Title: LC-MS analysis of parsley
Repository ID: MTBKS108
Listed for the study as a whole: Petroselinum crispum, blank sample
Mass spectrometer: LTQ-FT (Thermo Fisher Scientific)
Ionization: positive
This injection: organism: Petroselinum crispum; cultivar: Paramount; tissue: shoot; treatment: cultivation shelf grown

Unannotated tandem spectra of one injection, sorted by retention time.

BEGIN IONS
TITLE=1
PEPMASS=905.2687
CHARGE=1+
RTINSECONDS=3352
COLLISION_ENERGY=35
291.057 21
309.195 10
313.338 5
332.702 7
399.139 13
417.167 12
435.248 33
453.187 100
559.145 7
581.336 6
599.079 29
723.286 25
743.178 7
770.214 5
803.292 6
842.468 8
869.001 11
886.250 4
887.126 9
END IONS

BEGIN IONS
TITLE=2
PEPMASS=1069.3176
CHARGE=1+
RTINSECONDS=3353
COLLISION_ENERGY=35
466.901 44
507.150 77
613.630 32
641.645 24
844.254 72
870.538 26
888.533 52
905.597 43
908.918 59
972.835 58
974.822 54
978.728 44
998.432 100
END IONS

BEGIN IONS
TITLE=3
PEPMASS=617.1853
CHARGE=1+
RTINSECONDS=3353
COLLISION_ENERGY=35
247.061 7
293.306 7
312.250 6
325.246 9
359.772 6
367.420 6
390.408 6
436.160 9
453.298 14
454.234 25
455.255 22
471.342 97
472.467 25
474.927 7
489.312 29
575.399 9
583.490 20
586.490 11
587.414 7
590.511 6
600.249 100
601.362 76
END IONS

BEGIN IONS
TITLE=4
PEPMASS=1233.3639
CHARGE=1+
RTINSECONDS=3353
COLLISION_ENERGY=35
368.028 23
496.522 34
672.582 30
857.653 37
927.399 35
1038.589 30
1055.443 100
1069.562 97
1105.511 40
1121.811 32
1217.664 69
END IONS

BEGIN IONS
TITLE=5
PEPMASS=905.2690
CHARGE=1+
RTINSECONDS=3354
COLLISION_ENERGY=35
291.172 10
309.109 9
333.118 4
452.361 5
453.197 100
559.431 4
581.415 7
597.249 6
599.065 12
699.353 5
705.363 7
709.083 5
741.318 13
803.332 6
868.967 4
887.226 43
END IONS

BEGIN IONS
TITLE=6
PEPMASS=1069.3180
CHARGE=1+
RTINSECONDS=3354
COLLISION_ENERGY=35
535.460 30
669.831 39
740.593 81
745.661 40
810.359 8
906.154 100
1026.247 27
1033.567 32
1051.527 15
END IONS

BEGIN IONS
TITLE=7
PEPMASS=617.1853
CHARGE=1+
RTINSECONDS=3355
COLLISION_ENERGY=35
271.179 5
301.054 8
303.185 7
369.414 6
385.253 8
386.338 9
436.394 6
437.128 7
449.225 10
452.414 10
453.541 10
454.339 13
471.406 48
472.415 12
489.311 24
490.288 6
536.452 7
582.301 9
583.409 8
600.343 100
601.371 64
609.382 5
END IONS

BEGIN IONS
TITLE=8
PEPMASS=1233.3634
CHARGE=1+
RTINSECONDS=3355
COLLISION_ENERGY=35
456.323 29
571.529 39
677.295 18
717.342 67
759.609 30
930.237 41
964.451 46
1216.712 100
END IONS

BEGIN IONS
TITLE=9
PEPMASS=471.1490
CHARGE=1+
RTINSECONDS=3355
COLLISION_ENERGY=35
235.248 23
250.049 34
290.115 13
295.239 25
303.337 23
304.313 11
331.283 14
340.118 16
342.859 16
345.349 14
385.397 14
400.261 22
425.428 36
428.466 24
430.464 20
435.411 10
441.260 21
443.162 35
443.763 33
453.531 100
454.518 75
456.252 27
END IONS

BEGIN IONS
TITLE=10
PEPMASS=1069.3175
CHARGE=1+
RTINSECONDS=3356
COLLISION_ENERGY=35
505.571 26
516.192 33
529.364 24
562.163 100
669.832 21
754.135 62
907.495 88
1025.698 35
1034.609 49
1051.880 54
END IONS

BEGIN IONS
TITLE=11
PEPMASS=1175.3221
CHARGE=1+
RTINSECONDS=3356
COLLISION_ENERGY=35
925.213 100
1053.038 71
END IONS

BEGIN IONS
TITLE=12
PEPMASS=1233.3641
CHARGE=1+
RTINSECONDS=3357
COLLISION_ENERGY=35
350.267 71
675.132 99
675.915 100
1091.414 80
1216.570 50
END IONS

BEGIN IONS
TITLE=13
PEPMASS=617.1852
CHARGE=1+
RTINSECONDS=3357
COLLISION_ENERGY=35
386.194 12
389.239 8
395.121 8
435.412 12
437.374 10
450.032 10
454.232 28
466.256 13
471.327 100
472.334 21
498.393 8
543.461 9
544.850 8
546.571 9
554.966 9
575.480 31
582.374 15
583.326 9
586.401 13
587.243 25
600.398 91
601.391 97
END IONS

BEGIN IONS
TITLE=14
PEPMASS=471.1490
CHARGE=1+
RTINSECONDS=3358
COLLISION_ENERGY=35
247.121 5
263.082 7
271.032 6
309.664 9
317.350 18
321.220 8
331.175 11
333.247 6
336.055 5
355.330 8
400.398 8
414.233 7
415.886 10
431.529 14
441.397 9
443.269 13
444.519 6
453.543 9
454.234 100
458.319 23
461.481 18
463.346 10
END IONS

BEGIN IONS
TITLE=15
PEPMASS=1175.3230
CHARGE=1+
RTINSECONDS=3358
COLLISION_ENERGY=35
591.173 59
925.214 100
1130.706 67
END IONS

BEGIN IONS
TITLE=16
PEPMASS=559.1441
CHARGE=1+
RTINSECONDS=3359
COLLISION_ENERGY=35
217.139 18
271.014 20
433.231 15
455.500 12
459.150 14
469.176 28
481.527 7
499.287 10
511.906 20
514.825 59
527.500 7
531.330 19
540.509 14
541.275 100
542.550 16
END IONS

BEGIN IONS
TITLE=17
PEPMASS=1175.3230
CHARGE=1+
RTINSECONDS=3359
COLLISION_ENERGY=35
445.420 6
446.523 13
589.395 8
723.548 5
1030.511 10
1052.508 100
1159.041 7
END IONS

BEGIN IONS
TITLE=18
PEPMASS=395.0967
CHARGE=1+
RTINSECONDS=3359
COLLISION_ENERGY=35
118.980 6
146.968 100
165.061 4
231.097 7
291.116 12
377.135 13
END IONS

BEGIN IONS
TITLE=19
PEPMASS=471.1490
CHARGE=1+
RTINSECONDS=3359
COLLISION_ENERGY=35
188.972 10
195.093 11
204.172 15
214.058 11
227.216 14
243.911 13
290.253 24
305.361 100
331.337 82
357.376 9
385.325 51
396.433 16
427.119 18
428.701 47
430.010 26
444.533 13
453.786 60
454.463 52
455.224 27
457.515 12
463.169 69
END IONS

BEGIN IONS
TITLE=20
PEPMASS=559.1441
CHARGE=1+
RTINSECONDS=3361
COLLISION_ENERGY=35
205.255 22
259.162 20
273.006 12
275.289 49
361.347 10
386.255 14
395.182 9
397.020 12
415.204 30
431.417 11
443.132 17
457.040 9
516.418 11
523.162 25
541.171 100
END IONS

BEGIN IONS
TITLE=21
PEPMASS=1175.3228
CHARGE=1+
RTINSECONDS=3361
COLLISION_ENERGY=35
599.019 12
645.845 72
727.495 25
742.787 39
797.746 74
846.995 47
876.743 100
1011.012 17
1018.397 62
END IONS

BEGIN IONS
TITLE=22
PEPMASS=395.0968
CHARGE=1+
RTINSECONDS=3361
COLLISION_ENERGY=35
119.007 4
146.938 100
165.038 5
231.078 7
291.169 13
377.165 12
END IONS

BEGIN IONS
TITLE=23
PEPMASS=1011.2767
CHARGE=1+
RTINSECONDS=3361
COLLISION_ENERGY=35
430.974 16
846.421 54
848.455 100
946.549 31
978.821 33
992.738 41
END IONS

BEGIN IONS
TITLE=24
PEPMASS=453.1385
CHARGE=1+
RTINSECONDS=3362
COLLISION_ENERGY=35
147.042 100
164.991 6
231.099 4
255.159 5
271.072 9
289.080 5
291.051 83
309.074 17
351.088 7
435.160 14
END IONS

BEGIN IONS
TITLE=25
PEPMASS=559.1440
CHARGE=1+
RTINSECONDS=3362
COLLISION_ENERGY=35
235.049 8
271.201 9
289.356 16
325.224 12
332.765 4
424.172 6
455.065 5
471.713 11
477.489 7
498.579 6
512.404 14
522.938 5
529.449 13
541.464 100
END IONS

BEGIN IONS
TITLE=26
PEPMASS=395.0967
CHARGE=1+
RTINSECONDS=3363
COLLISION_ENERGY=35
119.028 5
146.962 100
164.981 5
231.012 6
291.070 14
377.219 13
END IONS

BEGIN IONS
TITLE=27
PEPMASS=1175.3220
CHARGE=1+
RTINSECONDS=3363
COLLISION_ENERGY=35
365.134 28
559.285 49
658.072 75
661.126 100
670.882 8
706.293 34
828.886 26
847.087 85
869.365 28
993.091 37
1013.210 59
1087.522 37
1131.518 29
END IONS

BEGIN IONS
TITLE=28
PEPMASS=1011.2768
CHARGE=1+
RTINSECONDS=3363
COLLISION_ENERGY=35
668.594 100
809.511 25
848.970 52
858.593 69
882.569 24
934.215 27
END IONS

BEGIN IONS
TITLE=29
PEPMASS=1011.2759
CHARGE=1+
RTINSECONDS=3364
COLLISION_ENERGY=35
616.338 100
623.529 100
687.632 75
END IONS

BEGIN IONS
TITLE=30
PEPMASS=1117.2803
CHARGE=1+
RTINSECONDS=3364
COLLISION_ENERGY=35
335.241 100
599.220 57
874.116 25
937.547 39
1002.886 62
1029.158 19
1082.931 28
END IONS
